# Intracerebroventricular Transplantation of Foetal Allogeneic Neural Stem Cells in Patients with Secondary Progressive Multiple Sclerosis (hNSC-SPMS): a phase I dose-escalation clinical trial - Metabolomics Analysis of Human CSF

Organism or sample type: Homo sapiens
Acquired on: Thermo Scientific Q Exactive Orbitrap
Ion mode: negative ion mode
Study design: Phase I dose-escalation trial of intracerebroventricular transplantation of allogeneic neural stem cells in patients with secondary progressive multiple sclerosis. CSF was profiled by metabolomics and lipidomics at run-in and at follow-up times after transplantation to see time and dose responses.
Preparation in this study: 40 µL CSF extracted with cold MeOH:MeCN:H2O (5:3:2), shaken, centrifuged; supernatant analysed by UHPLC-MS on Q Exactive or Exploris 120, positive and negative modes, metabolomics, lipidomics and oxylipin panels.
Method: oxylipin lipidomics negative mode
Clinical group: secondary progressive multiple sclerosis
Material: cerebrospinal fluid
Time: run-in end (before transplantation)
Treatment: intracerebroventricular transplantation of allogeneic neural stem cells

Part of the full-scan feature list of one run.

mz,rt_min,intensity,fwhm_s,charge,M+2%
423.074,4.86,1.9e5,3,-,-
135.047,4.86,1.7e5,6,-,-
593.454,4.86,1.1e5,2,-,-
443.350,4.86,1.0e5,2,-,-
653.302,4.86,5.4e4,2,-,-
729.179,4.86,5.1e4,21,-,-
160.892,4.86,4.1e4,14,-,-
425.071,4.87,1.1e5,3,-,-
614.077,4.87,8.9e4,2,-,-
583.029,4.87,7.1e4,2,-,-
146.982,4.87,6.9e4,25,-,-
166.086,4.87,4.4e4,3,-,-
299.259,4.88,8.6e4,3,-,-
154.086,4.88,6.4e4,23,-,-
164.082,4.88,6.1e4,2,-,-
301.041,4.88,5.5e4,1,-,-
223.676,4.88,4.4e4,2,-,-
128.034,4.88,4.1e4,5,-,-
138.055,4.88,4.0e4,10,-,-
660.027,4.88,3.8e4,4,-,-
181.098,4.88,3.3e4,14,-,-
148.051,4.88,2.7e4,3,-,-
249.149,4.88,6.9e4,2,-,-
227.165,4.88,3.8e4,23,-,-
248.080,4.88,2.5e4,6,-,-
199.097,4.88,2.3e4,23,-,-
656.160,4.89,6.7e4,25,-,-
213.149,4.89,5.3e4,25,-,-
425.054,4.89,3.4e4,13,-,-
327.180,4.89,3.3e4,3,-,-
144.066,4.89,3.3e4,21,-,-
157.050,4.89,2.9e4,2,-,-
483.041,4.89,1.1e5,2,1,47
451.058,4.89,5.3e4,2,-,-
208.976,4.89,3.9e4,2,-,-
509.064,4.89,3.0e4,2,-,-
161.045,4.89,2.7e4,12,-,-
148.979,4.89,2.4e4,16,-,-
164.821,4.90,8.1e4,3,-,-
257.212,4.90,2.6e4,5,-,-
407.187,4.90,1.5e5,6,-,-
226.011,4.90,3.4e4,2,-,-
397.159,4.90,3.3e4,6,-,-
105.044,4.90,2.5e4,24,-,-
744.141,4.90,2.2e4,18,-,-
597.081,4.91,2.1e5,2,1,32
341.196,4.91,9.2e4,6,-,-
566.347,4.91,8.9e4,3,1,-
369.301,4.92,5.8e4,3,-,-
185.118,4.92,5.1e4,25,-,-
165.066,4.92,3.1e4,9,-,-
164.926,4.92,2.7e4,12,-,-
475.175,4.92,2.7e4,5,-,-
241.181,4.93,3.5e4,23,-,-
164.895,4.93,2.2e4,23,-,-
467.124,4.93,3.9e4,5,1,-
159.893,4.93,3.6e4,25,-,-
171.019,4.93,2.9e4,17,-,-
499.072,4.94,3.2e5,3,1,58
509.101,4.94,3.1e5,3,1,26
301.006,4.94,3.0e5,3,-,-
419.051,4.94,2.2e5,3,1,-
441.033,4.94,1.8e5,3,1,16
343.053,4.94,1.6e5,3,-,-
228.966,4.94,1.3e5,3,-,-
608.319,4.94,8.7e4,3,1,-
523.062,4.94,8.3e4,2,-,-
271.013,4.94,6.6e4,3,-,-
480.309,4.94,5.8e4,2,1,-
302.005,4.94,4.9e4,3,-,-
347.011,4.94,3.9e4,3,-,-
667.048,4.94,3.3e4,3,1,-
418.959,4.94,3.0e4,3,-,-
584.357,4.94,2.3e4,2,-,-
645.066,4.94,2.1e5,3,1,36
553.127,4.94,1.4e5,3,1,27
347.244,4.94,1.0e5,2,1,-
635.037,4.94,7.9e4,2,1,65
509.009,4.94,6.2e4,2,-,-
377.038,4.94,5.3e4,3,-,-
491.090,4.94,4.8e4,2,-,-
303.003,4.94,4.5e4,3,-,-
408.191,4.94,3.3e4,6,-,-
567.143,4.94,3.3e4,3,-,-
337.215,4.94,2.8e4,2,-,-
159.102,4.94,2.4e4,23,-,-
307.195,4.95,1.1e5,3,1,-
583.029,4.95,8.7e4,2,1,26
530.302,4.95,5.1e4,3,-,-
713.054,4.95,3.9e4,2,-,-
341.270,4.95,3.7e4,2,-,-
503.067,4.95,3.5e4,2,-,-
520.386,4.95,2.8e4,2,-,-
133.040,4.95,2.6e4,13,-,-
689.093,4.95,2.6e4,2,-,-
541.036,4.95,2.6e4,4,-,-
215.128,4.95,2.3e4,22,-,-
381.232,4.96,2.0e5,3,1,-
113.071,4.96,1.6e5,23,-,-
647.109,4.96,3.6e4,2,1,91
168.102,4.96,2.4e4,21,-,-
269.212,4.97,1.4e5,7,1,-
485.038,4.97,8.5e4,3,-,-
127.086,4.97,2.3e4,23,-,-
305.216,4.97,2.5e4,3,-,-
162.893,4.98,4.6e4,24,-,-
249.978,4.98,3.3e4,9,-,-
585.449,4.98,2.5e4,4,-,-
567.438,4.99,3.2e5,4,1,10
425.258,4.99,9.1e4,3,1,-
513.311,4.99,2.4e4,2,-,-
635.426,4.99,4.3e4,4,1,-
469.284,4.99,4.3e4,3,-,-
633.058,4.99,2.8e4,2,-,-
627.496,4.99,2.6e4,4,-,-
657.386,4.99,2.2e4,4,-,-
423.074,5.00,1.8e5,3,1,-
597.081,5.00,1.7e5,3,1,34
643.087,5.00,6.0e4,3,1,31
477.129,5.00,4.1e4,3,-,-
526.091,5.00,3.0e4,3,-,-
417.211,5.00,2.6e4,8,-,-
426.072,5.00,2.6e4,3,-,-
309.084,5.00,2.4e4,2,-,-
157.086,5.01,5.6e4,25,-,-
316.057,5.01,2.8e4,6,-,-
389.059,5.01,2.5e4,1,-,-
253.075,5.01,2.3e4,1,-,-
499.072,5.01,3.1e5,2,1,55
343.053,5.01,2.7e5,2,1,16
441.033,5.01,2.3e5,2,1,19
228.966,5.01,2.0e5,2,-,-
553.127,5.01,1.3e5,2,1,23
271.013,5.01,9.6e4,2,-,-
302.005,5.01,7.7e4,3,-,-
377.038,5.01,7.0e4,3,-,-
347.011,5.01,6.9e4,2,-,-
303.003,5.01,5.9e4,2,-,-
123.055,5.01,5.6e4,25,-,-
727.444,5.01,4.0e4,3,1,-
472.328,5.01,3.9e4,3,-,-
503.067,5.01,3.3e4,2,-,-
281.249,5.01,3.1e4,3,-,-
551.112,5.01,2.8e4,3,-,-
289.937,5.01,2.8e4,23,-,-
229.965,5.01,2.7e4,3,-,-
230.963,5.01,2.7e4,2,-,-
567.143,5.01,2.6e4,2,-,-
391.056,5.01,2.3e4,1,-,-
176.082,5.01,2.3e4,23,-,-
347.244,5.02,1.6e5,2,-,-
283.264,5.02,1.4e5,3,1,-
544.386,5.02,1.2e5,2,1,-
224.032,5.02,1.0e5,7,-,-
634.334,5.02,7.5e4,3,1,-
299.202,5.02,7.4e4,2,-,-
463.234,5.02,7.2e4,25,1,-
227.201,5.02,5.9e4,3,-,-
506.325,5.02,5.7e4,3,1,-
323.220,5.02,5.4e4,4,-,-
510.101,5.02,4.8e4,4,-,-
256.236,5.02,4.0e4,9,-,-
446.161,5.02,3.8e4,3,-,-
216.124,5.02,3.0e4,23,-,-
506.052,5.02,2.4e4,4,-,-
241.217,5.02,2.4e4,5,-,-
253.217,5.02,2.3e4,22,-,-
226.006,5.02,1.9e5,6,-,-
556.318,5.02,5.4e4,3,-,-
337.215,5.02,4.4e4,2,-,-
452.278,5.02,3.8e4,2,-,-
303.989,5.02,2.7e4,17,-,-
208.976,5.02,2.4e4,8,-,-
393.105,5.02,2.2e4,5,-,-
483.041,5.03,1.6e5,5,-,-
227.004,5.03,1.4e5,4,-,-
485.038,5.03,8.0e4,5,-,-
431.033,5.03,7.4e4,4,1,19
593.454,5.03,7.0e4,4,1,-
451.059,5.03,4.2e4,2,-,-
647.110,5.04,2.4e5,2,1,83
613.075,5.04,7.4e4,3,-,-
307.047,5.04,6.8e4,3,-,-
653.407,5.04,6.6e4,2,1,-
614.076,5.04,4.8e4,2,1,-
429.286,5.04,3.8e4,3,-,-
674.129,5.04,3.3e4,2,1,-
233.028,5.04,3.3e4,3,-,-
159.009,5.04,2.9e4,2,-,-
291.016,5.04,2.8e4,2,-,-
356.187,5.04,2.5e4,2,-,-
523.062,5.05,3.1e5,3,1,29
569.068,5.05,1.5e5,2,1,30
559.039,5.05,5.7e4,3,1,53
433.012,5.05,5.6e4,6,-,-
451.023,5.05,2.5e4,3,-,-
375.025,5.06,5.2e4,11,-,-
342.265,5.06,2.8e4,2,-,-
537.096,5.08,6.5e4,3,1,-
484.041,5.08,5.6e4,5,-,-
